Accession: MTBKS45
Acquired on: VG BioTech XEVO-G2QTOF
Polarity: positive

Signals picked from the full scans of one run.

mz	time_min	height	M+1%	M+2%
348.068	0.97	3.3e2	-	-
382.088	0.97	2.9e2	-	-
553.117	0.98	5.7e2	-	-
244.095	0.98	5.1e2	-	-
265.109	0.98	5.0e2	28	-
176.111	0.98	4.5e2	-	-
513.952	0.98	3.2e2	-	-
554.157	0.98	4.8e2	-	-
348.074	0.98	3.8e2	-	-
132.048	0.98	3.6e2	-	-
408.122	0.98	3.3e2	-	-
124.040	0.98	3.1e2	-	-
313.122	0.98	3.0e2	-	-
555.123	0.98	3.0e2	-	-
252.014	0.98	2.7e2	-	-
130.031	0.98	2.7e2	-	-
265.116	0.98	3.8e2	-	-
555.140	0.98	3.8e2	-	-
613.167	0.98	3.1e2	-	-
323.077	0.98	3.0e2	-	-
213.065	0.98	2.8e2	-	-
198.041	0.98	6.2e2	-	-
250.014	0.98	5.9e2	-	-
276.001	0.98	3.6e2	-	-
328.114	0.98	3.5e2	-	-
146.065	0.98	4.4e2	-	-
127.040	0.98	3.3e2	-	-
256.082	0.99	4.9e2	-	-
393.126	0.99	4.4e2	-	-
328.123	0.99	3.1e2	-	-
555.148	0.99	3.0e2	-	-
175.022	0.99	2.7e2	-	-
177.063	0.99	2.6e2	-	-
382.034	0.99	4.5e2	-	-
263.018	0.99	3.9e2	-	-
383.079	0.99	3.2e2	-	-
539.146	0.99	2.7e2	-	-
478.007	0.99	5.5e2	-	-
146.062	0.99	3.8e2	-	-
169.033	0.99	2.9e2	-	-
258.110	0.99	2.9e2	-	-
397.058	0.99	5.8e2	-	-
129.021	0.99	3.1e2	-	-
313.149	1.00	3.9e2	-	-
438.050	1.00	3.1e2	-	-
197.044	1.00	2.9e2	-	-
504.155	1.00	2.7e2	-	-
407.118	1.00	4.4e2	-	-
382.041	1.00	3.7e2	-	-
229.155	1.00	3.6e2	-	-
382.081	1.00	3.3e2	-	-
271.973	1.00	3.3e2	-	-
174.076	1.00	3.2e2	-	-
263.015	1.01	4.2e2	-	-
176.123	1.01	3.1e2	-	-
175.025	1.01	4.4e2	-	-
169.037	1.01	3.6e2	-	-
313.143	1.01	4.5e2	-	-
337.084	1.01	2.6e2	-	-
241.157	1.01	2.7e2	-	-
250.017	1.02	5.7e2	-	-
392.130	1.02	2.7e2	-	-
310.092	1.02	4.9e2	-	-
310.098	1.02	2.7e2	-	-
381.075	1.03	5.8e2	-	-
169.034	1.03	3.1e2	-	-
146.061	1.03	2.7e2	-	-
233.063	1.03	2.8e2	-	-
265.113	1.04	6.2e2	-	-
233.057	1.06	2.8e2	-	-
198.063	1.06	6.2e2	-	-
263.018	1.07	5.4e2	-	-
175.023	1.07	3.9e2	-	-
342.138	1.07	3.2e2	-	-
176.123	1.07	2.7e2	-	-
233.059	1.08	3.6e2	-	-
381.082	1.08	4.8e2	-	-
162.022	1.08	2.8e2	-	-
230.991	1.08	2.8e2	-	-
141.960	1.08	5.1e2	-	-
212.056	1.08	3.9e2	-	-
189.037	1.08	2.8e2	-	-
147.076	1.10	5.8e2	-	-
172.977	1.10	4.1e2	-	-
131.034	1.10	3.7e2	-	-
169.037	1.11	2.6e2	-	-
311.136	1.12	3.1e2	-	-
193.930	1.13	3.8e2	-	-
310.097	1.13	3.0e2	-	-
311.128	1.14	3.4e2	-	-
133.060	1.15	4.3e2	-	-
234.024	1.15	4.1e2	-	-
130.046	1.16	4.8e2	-	-
116.069	1.16	2.9e2	-	-
234.022	1.17	3.3e2	-	-
158.965	1.17	2.7e2	-	-
141.959	1.18	5.4e2	-	-
116.071	1.18	3.2e2	-	-
176.121	1.18	3.0e2	-	-
131.035	1.18	3.7e2	-	-
358.095	1.18	3.6e2	-	-
157.014	1.20	3.1e2	-	-
196.046	1.20	3.3e2	-	-
212.062	1.20	3.3e2	-	-
179.045	1.21	4.5e2	-	-
177.041	1.22	3.5e2	-	-
179.051	1.22	5.5e2	-	-
147.074	1.22	3.5e2	-	-
116.071	1.23	2.9e2	-	-
212.064	1.23	3.7e2	-	-
263.084	1.23	4.0e2	-	-
141.018	1.23	2.6e2	-	-
177.038	1.24	2.8e2	-	-
309.093	1.24	4.2e2	-	-
131.034	1.24	5.1e2	-	-
158.962	1.24	5.0e2	-	-
141.957	1.24	4.8e2	15	-
147.077	1.26	4.2e2	-	-
309.092	1.26	4.6e2	-	-
133.059	1.26	3.1e2	-	-
179.048	1.27	4.2e2	-	-
196.047	1.27	3.1e2	-	-
175.025	1.28	2.9e2	-	-
263.087	1.29	6.0e2	-	-
172.979	1.29	2.7e2	-	-
133.059	1.30	3.0e2	-	-
250.017	1.31	2.7e2	-	-
329.141	1.32	3.0e2	-	-
179.049	1.33	3.1e2	-	-
147.077	1.33	3.4e2	-	-
250.016	1.33	2.6e2	-	-
179.052	1.34	3.1e2	-	-
158.962	1.34	6.0e2	-	-
130.050	1.36	5.5e2	-	-
263.089	1.36	6.0e2	17	-
133.060	1.36	2.6e2	-	-
158.004	1.36	3.2e2	-	-
118.088	1.37	3.1e2	-	-
147.078	1.37	2.9e2	-	-
196.047	1.37	2.7e2	-	-
196.068	1.38	5.9e2	-	-
118.032	1.38	3.4e2	-	-
158.964	1.38	6.3e2	-	-
263.088	1.39	4.0e2	-	-
130.968	1.39	2.6e2	-	-
160.063	1.39	3.5e2	-	-
348.066	1.39	2.6e2	-	-
186.959	1.40	3.1e2	-	-
133.061	1.41	3.0e2	-	-
179.046	1.41	3.9e2	-	-
196.047	1.41	2.9e2	-	-
310.089	1.43	5.1e2	-	-
124.040	1.43	2.6e2	-	-
310.095	1.43	5.2e2	-	-
196.048	1.43	3.7e2	-	-
358.102	1.45	3.3e2	-	-
158.004	1.45	2.7e2	-	-
177.042	1.45	2.9e2	-	-
170.040	1.46	3.2e2	-	-
263.092	1.46	3.5e2	-	-
133.060	1.47	2.8e2	-	-
133.033	1.47	3.9e2	-	-
186.955	1.47	3.9e2	-	-
233.060	1.47	4.7e2	-	-
147.078	1.47	3.2e2	-	-
150.059	1.48	5.1e2	-	-
196.067	1.49	4.5e2	-	-
263.087	1.49	3.8e2	-	-
186.957	1.50	2.9e2	-	-
180.050	1.51	2.9e2	-	-
251.072	1.52	3.9e2	-	-
233.067	1.52	4.2e2	-	-
186.959	1.52	3.0e2	-	-
265.113	1.54	3.0e2	-	-
340.083	1.54	3.8e2	-	-
251.071	1.55	3.6e2	-	-
159.970	1.57	3.1e2	-	-
130.047	1.57	2.7e2	-	-
196.049	1.58	4.3e2	-	-
130.968	1.58	3.4e2	-	-
330.118	1.58	3.0e2	-	-
113.964	1.58	2.8e2	-	-
133.062	1.59	2.9e2	-	-
193.931	1.60	2.9e2	-	-
159.969	1.60	2.8e2	-	-
310.091	1.60	3.1e2	-	-
175.122	1.61	5.8e2	-	-
130.050	1.62	3.9e2	-	-
130.055	1.64	2.7e2	-	-
309.093	1.64	3.1e2	-	-
130.967	1.65	2.8e2	-	-
130.050	1.66	3.9e2	-	-
186.957	1.67	3.8e2	-	-
196.065	1.68	3.7e2	-	-
130.050	1.70	3.7e2	-	-
263.090	1.70	3.9e2	-	-
186.954	1.70	2.7e2	18	-
143.960	1.70	2.9e2	-	-
130.968	1.71	2.8e2	-	-
186.958	1.71	3.5e2	-	-
